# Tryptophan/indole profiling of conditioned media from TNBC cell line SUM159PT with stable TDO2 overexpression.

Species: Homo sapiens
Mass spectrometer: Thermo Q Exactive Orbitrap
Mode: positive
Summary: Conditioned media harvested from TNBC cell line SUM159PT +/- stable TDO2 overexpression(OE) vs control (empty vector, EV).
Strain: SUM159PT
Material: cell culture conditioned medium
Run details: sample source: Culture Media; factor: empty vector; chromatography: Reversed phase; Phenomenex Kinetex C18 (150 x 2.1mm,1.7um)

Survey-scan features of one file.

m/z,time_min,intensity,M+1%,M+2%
281.993,0.62,1.6e5,-,-
113.107,0.62,1.0e5,-,-
210.888,0.63,5.2e5,-,-
222.868,0.63,4.9e5,-,-
271.039,0.63,4.5e5,-,-
213.074,0.63,4.1e5,-,-
224.865,0.63,3.5e5,-,-
335.000,0.63,2.7e5,-,-
290.875,0.63,2.6e5,-,-
244.870,0.63,2.5e5,-,-
188.175,0.63,2.2e5,-,-
198.098,0.63,1.6e5,-,-
99.091,0.63,1.5e5,-,-
279.038,0.63,1.4e5,-,-
603.105,0.63,1.3e5,-,-
257.999,0.63,1.1e5,-,-
112.896,0.63,9.4e4,-,-
136.048,0.63,5.6e5,-,-
240.104,0.63,4.4e5,-,-
601.108,0.63,2.8e5,-,-
328.998,0.63,2.6e5,-,-
357.002,0.63,2.5e5,-,-
255.059,0.63,2.3e5,-,-
315.015,0.63,1.9e5,-,-
661.063,0.63,1.9e5,-,-
336.997,0.63,1.6e5,-,-
515.139,0.63,1.4e5,-,-
776.981,0.63,1.4e5,-,-
358.999,0.63,1.3e5,-,-
189.134,0.63,1.2e5,-,-
717.024,0.63,1.1e5,-,-
170.061,0.63,1.0e5,-,-
514.903,0.64,5.1e5,-,-
576.856,0.64,4.7e5,-,-
158.092,0.64,4.7e5,-,-
98.919,0.64,4.6e5,-,-
435.199,0.64,4.5e5,-,-
460.939,0.64,4.3e5,-,-
572.862,0.64,4.2e5,-,-
313.017,0.64,3.3e5,-,-
518.897,0.64,3.0e5,-,-
151.048,0.64,2.9e5,-,-
402.980,0.64,2.9e5,-,-
659.067,0.64,2.8e5,-,-
278.065,0.64,2.6e5,-,-
634.814,0.64,2.4e5,-,-
170.092,0.64,2.3e5,-,-
338.805,0.64,2.1e5,-,-
340.803,0.64,2.1e5,-,-
750.732,0.64,2.0e5,-,-
121.974,0.64,1.9e5,-,-
370.976,0.64,1.6e5,-,-
637.085,0.64,1.6e5,-,-
557.145,0.64,1.5e5,-,-
474.916,0.64,1.4e5,-,-
366.913,0.64,1.3e5,-,-
578.853,0.64,1.3e5,-,-
106.086,0.64,1.1e5,-,-
145.047,0.64,1.1e5,-,-
774.984,0.64,9.4e4,-,-
394.976,0.64,9.2e4,-,-
574.859,0.64,5.8e5,-,-
552.877,0.64,5.8e5,24,68
272.794,0.64,4.1e5,-,-
260.814,0.64,3.6e5,-,-
492.921,0.64,3.5e5,-,-
106.050,0.64,3.4e5,-,-
318.773,0.64,3.3e5,-,-
668.794,0.64,2.6e5,-,-
270.797,0.64,2.4e5,-,-
550.607,0.64,2.3e5,-,-
579.126,0.64,2.2e5,-,-
670.791,0.64,2.2e5,-,-
414.960,0.64,2.1e5,-,-
726.753,0.64,2.1e5,-,-
496.915,0.64,2.0e5,-,-
330.753,0.64,1.9e5,-,-
416.957,0.64,1.9e5,-,-
737.284,0.64,1.8e5,-,-
780.444,0.64,1.7e5,-,-
730.748,0.64,1.7e5,-,-
448.667,0.64,1.6e5,-,-
486.658,0.64,1.5e5,-,-
451.120,0.64,1.5e5,-,-
604.571,0.64,1.5e5,-,-
241.031,0.64,1.4e5,-,-
372.973,0.64,1.2e5,-,-
639.082,0.64,1.1e5,-,-
378.728,0.64,1.0e5,-,-
250.995,0.64,9.9e4,-,-
590.833,0.64,9.4e4,-,-
576.903,0.64,9.2e4,-,-
494.918,0.65,5.1e5,-,-
376.928,0.65,5.1e5,-,-
134.045,0.65,5.1e5,-,-
134.117,0.65,5.0e5,-,-
265.111,0.65,5.0e5,-,-
376.732,0.65,4.9e5,-,-
133.061,0.65,4.3e5,-,-
155.043,0.65,4.1e5,-,-
